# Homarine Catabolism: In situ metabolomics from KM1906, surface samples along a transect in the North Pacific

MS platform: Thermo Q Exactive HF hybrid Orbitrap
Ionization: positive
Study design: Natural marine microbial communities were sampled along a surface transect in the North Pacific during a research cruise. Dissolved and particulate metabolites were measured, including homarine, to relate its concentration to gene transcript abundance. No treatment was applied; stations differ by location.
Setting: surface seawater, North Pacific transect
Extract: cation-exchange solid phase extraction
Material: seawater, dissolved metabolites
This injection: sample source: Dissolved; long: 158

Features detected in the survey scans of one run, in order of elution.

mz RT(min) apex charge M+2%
458.913 14.86 1.7e4 - -
197.154 14.86 1.6e4 - -
77.039 14.88 2.8e4 - -
335.978 14.88 2.5e4 - -
241.003 14.88 1.7e4 - -
89.108 14.90 5.6e4 - -
277.098 14.90 1.9e4 - -
101.079 14.90 1.6e4 - -
138.091 14.90 1.5e4 - -
552.871 14.91 2.8e4 - -
162.984 14.91 1.7e4 - -
124.097 14.91 1.5e4 - -
279.903 14.93 2.5e4 - -
159.065 14.93 1.7e4 - -
101.035 14.93 1.5e4 - -
284.295 14.93 1.5e4 - -
153.127 14.94 1.5e4 - -
294.952 14.97 5.2e4 - -
227.439 14.97 1.7e4 - -
378.863 14.99 1.8e4 - -
151.097 14.99 1.6e4 - -
158.118 14.99 1.5e4 - -
478.866 15.02 5.8e4 - -
127.112 15.02 1.7e4 - -
356.280 15.02 1.6e4 - -
186.912 15.02 1.6e4 - -
66.035 15.02 1.6e4 - -
124.041 15.08 2.1e4 - -
218.984 15.08 1.5e4 - -
214.984 15.13 1.5e4 - -
73.077 15.15 1.8e4 - -
130.061 15.16 1.7e4 - -
375.938 15.16 1.6e4 - -
480.859 15.16 1.6e4 - -
107.061 15.16 1.5e4 - -
193.002 15.18 2.2e4 - -
186.953 15.20 2.5e4 - -
208.935 15.20 2.1e4 - -
156.991 15.21 2.0e4 - -
240.884 15.23 1.6e4 - -
556.843 15.23 1.5e4 - -
106.972 15.24 1.9e4 - -
217.950 15.27 1.5e4 - -
122.060 15.31 2.2e4 - -
77.039 15.38 3.1e4 - -
207.018 15.38 2.1e4 - -
468.942 15.38 1.7e4 - -
186.912 15.38 1.5e4 - -
60.058 15.40 3.8e4 - -
191.128 15.42 1.9e4 - -
506.853 15.42 1.6e4 - -
656.845 15.45 1.8e4 - -
151.097 15.45 1.5e4 - -
203.078 15.45 1.5e4 - -
660.817 15.46 1.6e4 - -
577.871 15.46 1.5e4 - -
495.935 15.48 1.8e4 - -
178.986 15.50 2.6e4 - -
97.085 15.50 1.6e4 - -
416.862 15.50 1.5e4 - -
107.061 15.51 1.8e4 - -
379.902 15.51 1.5e4 - -
75.094 15.51 1.5e4 - -
85.051 15.53 3.3e4 - -
159.022 15.53 2.0e4 - -
369.135 15.53 1.6e4 - -
469.938 15.54 5.9e4 - -
212.165 15.54 2.4e4 - -
106.066 15.54 1.8e4 - -
70.041 15.56 2.3e4 - -
140.082 15.56 2.1e4 - -
156.077 15.56 1.6e4 - -
150.091 15.56 1.5e4 - -
284.295 15.59 1.5e4 - -
166.065 15.60 1.9e4 - -
124.041 15.60 1.8e4 - -
186.185 15.62 1.7e4 - -
100.051 15.62 1.5e4 - -
457.880 15.64 3.2e4 1 -
111.039 15.64 1.6e4 - -
578.868 15.65 2.7e4 - -
113.060 15.65 1.7e4 - -
440.906 15.67 2.7e4 - -
153.127 15.67 1.6e4 - -
378.863 15.67 1.5e4 - -
143.011 15.68 1.7e4 - -
150.091 15.68 1.6e4 - -
202.933 15.68 1.6e4 - -
369.135 15.68 1.5e4 - -
227.439 15.68 1.5e4 - -
164.971 15.68 1.5e4 - -
323.910 15.70 2.1e4 - -
157.122 15.70 1.9e4 - -
72.045 15.70 1.6e4 - -
380.895 15.71 1.7e4 - -
303.903 15.71 1.6e4 - -
230.175 15.75 1.9e4 - -
499.894 15.75 1.8e4 - -
517.904 15.75 1.5e4 - -
452.881 15.75 1.5e4 - -
338.884 15.78 1.6e4 - -
195.088 15.81 1.7e4 - -
480.860 15.81 1.6e4 - -
109.076 15.83 2.0e4 - -
416.862 15.84 1.9e4 - -
227.438 15.84 1.8e4 - -
421.874 15.84 1.6e4 - -
77.039 15.87 3.1e4 - -
140.107 15.87 2.0e4 - -
142.996 15.87 1.8e4 - -
513.946 15.87 1.7e4 - -
217.950 15.87 1.7e4 - -
674.856 15.87 1.5e4 - -
473.897 15.89 3.1e4 - -
241.059 15.89 1.6e4 - -
392.960 15.90 3.8e4 - -
500.891 15.90 2.9e4 - -
596.878 15.90 2.1e4 - -
317.943 15.90 1.7e4 - -
577.871 15.90 1.6e4 - -
274.894 15.90 1.5e4 - -
127.112 15.92 1.6e4 - -
501.888 15.95 1.5e4 - -
124.097 15.97 1.5e4 - -
276.921 15.97 1.5e4 - -
476.891 16.01 2.3e4 - -
100.040 16.01 1.9e4 - -
518.901 16.03 2.4e4 - -
444.895 16.03 2.2e4 - -
211.097 16.03 2.1e4 - -
506.853 16.03 1.8e4 - -
395.920 16.04 5.3e4 - -
600.850 16.04 2.8e4 - -
522.872 16.04 2.5e4 - -
404.859 16.04 2.4e4 - -
93.070 16.04 2.1e4 - -
521.876 16.04 1.8e4 - -
338.884 16.04 1.6e4 - -
390.964 16.06 4.1e4 - -
470.938 16.06 2.5e4 - -
364.867 16.06 1.6e4 - -
216.159 16.06 1.5e4 - -
133.097 16.08 3.7e4 - -
63.064 16.08 1.5e4 - -
504.862 16.09 2.6e4 1 -
124.041 16.09 2.0e4 - -
189.114 16.12 1.6e4 - -
393.958 16.14 2.2e4 - -
340.348 16.17 1.7e4 - -
174.113 16.17 1.7e4 - -
321.914 16.19 3.1e4 - -
96.056 16.20 6.7e4 - -
107.061 16.20 3.1e4 - -
338.870 16.20 2.2e4 - -
106.066 16.20 2.2e4 - -
108.045 16.20 2.1e4 - -
170.154 16.20 2.0e4 - -
227.439 16.20 1.6e4 - -
97.040 16.22 7.9e4 - -
85.051 16.22 6.9e4 - -
137.057 16.22 5.7e4 - -
120.056 16.22 5.2e4 - -
127.073 16.22 4.8e4 - -
116.071 16.22 4.6e4 - -
69.045 16.22 4.2e4 - -
159.022 16.22 4.1e4 - -
123.056 16.22 4.0e4 - -
113.046 16.22 2.7e4 - -
73.040 16.22 2.6e4 - -
97.051 16.22 2.5e4 - -
121.076 16.22 1.9e4 - -
184.889 16.23 5.8e4 - -
77.039 16.25 3.1e4 - -
144.081 16.25 2.1e4 - -
169.086 16.25 1.5e4 - -
70.041 16.26 2.3e4 - -
240.884 16.28 3.2e4 - -
440.846 16.28 1.9e4 - -
185.154 16.28 1.8e4 - -
82.053 16.28 1.8e4 - -
124.041 16.28 1.8e4 - -
101.079 16.28 1.8e4 - -
172.097 16.28 1.7e4 - -
130.061 16.28 1.7e4 - -
189.113 16.28 1.6e4 - -
135.067 16.30 2.1e4 - -
209.154 16.30 1.5e4 - -
224.881 16.31 2.0e4 - -
148.112 16.31 1.8e4 - -
127.087 16.31 1.8e4 - -
227.436 16.31 1.7e4 - -
203.934 16.33 2.0e4 - -
240.069 16.33 1.5e4 - -
162.907 16.34 6.3e4 - -
582.839 16.34 3.0e4 - -
340.268 16.34 2.1e4 - -
420.332 16.34 2.0e4 - -
500.813 16.34 1.7e4 - -
77.039 16.36 3.6e4 - -
108.056 16.36 1.7e4 - -
580.860 16.36 1.5e4 - -
369.135 16.36 1.5e4 - -
260.151 16.37 4.4e4 - -
188.128 16.37 1.9e4 - -
261.143 16.37 1.7e4 - -
380.895 16.37 1.6e4 - -
316.188 16.37 1.6e4 - -
66.035 16.37 1.5e4 - -
127.112 16.39 2.1e4 - -
157.122 16.39 1.6e4 - -
604.822 16.39 1.5e4 - -
202.180 16.41 1.7e4 - -
75.094 16.41 1.6e4 - -
215.164 16.45 2.1e4 - -
356.280 16.45 1.9e4 - -
383.877 16.48 1.8e4 - -
521.876 16.48 1.6e4 - -
89.060 16.50 2.0e4 - -
200.201 16.52 1.5e4 - -
313.983 16.53 4.0e4 - -
460.854 16.53 1.7e4 - -
382.877 16.55 6.6e4 - -
124.041 16.55 1.8e4 - -
130.065 16.55 1.6e4 - -
157.086 16.55 1.6e4 - -
502.881 16.56 2.7e4 - -
241.003 16.56 2.1e4 - -
520.356 16.56 1.8e4 - -
289.248 16.58 2.0e4 - -
320.969 16.58 1.6e4 - -
340.348 16.58 1.6e4 - -
556.843 16.58 1.6e4 - -
140.107 16.58 1.5e4 - -
398.913 16.59 3.5e4 - -
381.881 16.59 2.1e4 - -
104.107 16.59 1.7e4 - -
462.147 16.59 1.6e4 - -
209.154 16.59 1.5e4 - -
477.869 16.61 1.8e4 - -
422.869 16.63 5.7e4 1 -
479.863 16.63 2.8e4 - -
357.973 16.63 2.3e4 - -
143.011 16.63 1.8e4 - -
210.196 16.63 1.6e4 - -
362.929 16.64 2.8e4 - -
227.438 16.64 1.6e4 - -
441.904 16.66 1.5e4 - -
77.039 16.67 3.1e4 - -
399.891 16.69 6.8e4 - -
294.973 16.69 1.9e4 - -
173.081 16.69 1.6e4 - -
480.859 16.70 1.7e4 - -
87.092 16.72 6.3e4 - -
250.051 16.72 2.5e4 - -
354.099 16.72 1.6e4 - -
241.003 16.72 1.5e4 - -
458.878 16.74 1.5e4 - -
379.902 16.74 1.5e4 - -
249.185 16.75 1.8e4 - -
356.280 16.75 1.7e4 - -
244.933 16.77 4.1e4 - -
482.837 16.77 2.3e4 - -
317.943 16.77 2.0e4 - -
124.097 16.77 2.0e4 - -
421.873 16.77 1.8e4 - -
401.887 16.78 6.1e4 - -
274.894 16.78 1.7e4 - -
266.915 16.78 1.7e4 - -
384.403 16.81 1.9e4 - -
604.821 16.83 1.6e4 - -
213.160 16.83 1.5e4 - -
416.862 16.85 1.9e4 - -
122.060 16.85 1.9e4 - -
105.070 16.85 1.7e4 - -
151.097 16.85 1.6e4 - -
460.854 16.85 1.5e4 - -
217.180 16.86 1.5e4 - -
85.051 16.97 5.9e4 - -
75.094 16.97 1.8e4 - -
169.086 16.97 1.7e4 - -
120.056 16.99 4.8e4 - -
96.056 16.99 4.7e4 - -
137.057 16.99 4.2e4 - -
123.056 16.99 3.4e4 - -
99.067 16.99 2.5e4 - -
660.816 16.99 1.8e4 - -
70.041 16.99 1.7e4 - -
380.895 16.99 1.6e4 - -
135.067 16.99 1.6e4 - -
119.086 16.99 1.5e4 - -
279.159 17.00 6.1e4 - -
318.939 17.00 5.7e4 - -
226.053 17.00 5.4e4 - -
304.900 17.00 4.2e4 - -
86.097 17.00 2.3e4 - -
189.114 17.00 1.8e4 - -
97.051 17.02 2.2e4 - -
218.984 17.02 1.8e4 - -
93.041 17.05 1.5e4 - -
106.087 17.06 5.4e4 - -
476.891 17.08 1.9e4 - -
277.098 17.08 1.9e4 - -
202.144 17.08 1.9e4 - -
186.185 17.08 1.8e4 - -
108.045 17.08 1.7e4 - -
186.912 17.10 1.9e4 - -
468.942 17.10 1.6e4 - -
82.053 17.10 1.6e4 - -
139.050 17.10 1.5e4 - -
402.885 17.11 3.5e4 - -
106.066 17.11 1.7e4 - -
108.056 17.11 1.6e4 - -
186.944 17.13 3.8e4 - -
475.893 17.13 3.3e4 - -
227.436 17.13 1.9e4 - -
195.122 17.13 1.8e4 - -
212.212 17.13 1.8e4 - -
261.143 17.13 1.8e4 - -
556.842 17.13 1.5e4 - -
153.127 17.14 1.7e4 - -
72.045 17.14 1.5e4 - -
202.933 17.16 1.9e4 - -
119.040 17.16 1.6e4 - -
170.118 17.16 1.5e4 - -
266.915 17.17 1.5e4 - -
240.918 17.19 4.5e4 - -
77.039 17.19 3.5e4 - -
383.877 17.19 1.8e4 - -
182.027 17.19 1.5e4 - -
216.159 17.19 1.5e4 - -
96.958 17.21 7.4e4 - -
124.041 17.21 1.9e4 - -
208.127 17.22 1.9e4 - -
78.956 17.24 3.4e4 - -
230.175 17.25 1.7e4 - -
356.881 17.27 3.8e4 - -
129.957 17.27 2.0e4 - -
151.097 17.27 1.7e4 - -
170.154 17.27 1.5e4 - -
100.025 17.27 1.5e4 - -
123.081 17.27 1.5e4 - -
220.925 17.28 6.5e4 - -
120.972 17.28 3.2e4 - -
228.232 17.28 2.9e4 - -
452.881 17.28 2.6e4 - -
378.863 17.28 2.3e4 - -
191.128 17.28 1.9e4 - -
128.082 17.28 1.6e4 - -
274.894 17.30 1.7e4 - -
71.050 17.30 1.7e4 - -
234.918 17.32 7.9e4 - -
268.893 17.32 4.3e4 - -
380.896 17.32 1.6e4 - -
333.056 17.32 1.5e4 - -
242.907 17.33 2.6e4 - -
228.105 17.33 1.7e4 - -
124.040 17.35 1.9e4 - -
82.053 17.35 1.6e4 - -
604.821 17.35 1.5e4 - -
344.892 17.38 2.7e4 - -
316.188 17.38 1.5e4 - -
274.910 17.39 3.0e4 - -
212.936 17.39 1.6e4 - -
218.936 17.41 6.7e4 - -
279.903 17.41 1.7e4 - -
304.937 17.41 1.6e4 - -
239.128 17.42 2.2e4 - -
351.938 17.42 1.8e4 - -
393.958 17.42 1.6e4 - -
416.861 17.42 1.6e4 - -
122.007 17.44 3.5e4 - -
462.147 17.44 1.7e4 - -
77.039 17.46 2.9e4 - -
130.061 17.47 1.7e4 - -
72.045 17.47 1.6e4 - -
506.853 17.49 1.9e4 - -
323.910 17.49 1.6e4 - -
580.859 17.50 1.5e4 - -
203.956 17.52 7.4e4 - -
200.968 17.52 2.3e4 - -
217.950 17.52 2.0e4 - -
477.869 17.52 1.7e4 - -
124.041 17.54 2.1e4 - -
303.903 17.54 1.9e4 - -
207.018 17.55 2.4e4 - -
480.858 17.55 1.8e4 - -
150.091 17.55 1.6e4 - -
300.885 17.57 5.0e4 - -
136.950 17.57 4.5e4 - -
296.918 17.57 2.5e4 - -
298.902 17.57 2.1e4 - -
418.895 17.57 1.6e4 - -
230.916 17.57 1.5e4 - -
140.959 17.58 5.0e4 - -
218.984 17.60 1.6e4 - -
299.943 17.60 1.5e4 - -
164.930 17.61 6.3e4 - -
315.921 17.61 2.4e4 - -
375.938 17.61 2.2e4 - -
280.900 17.61 2.1e4 - -
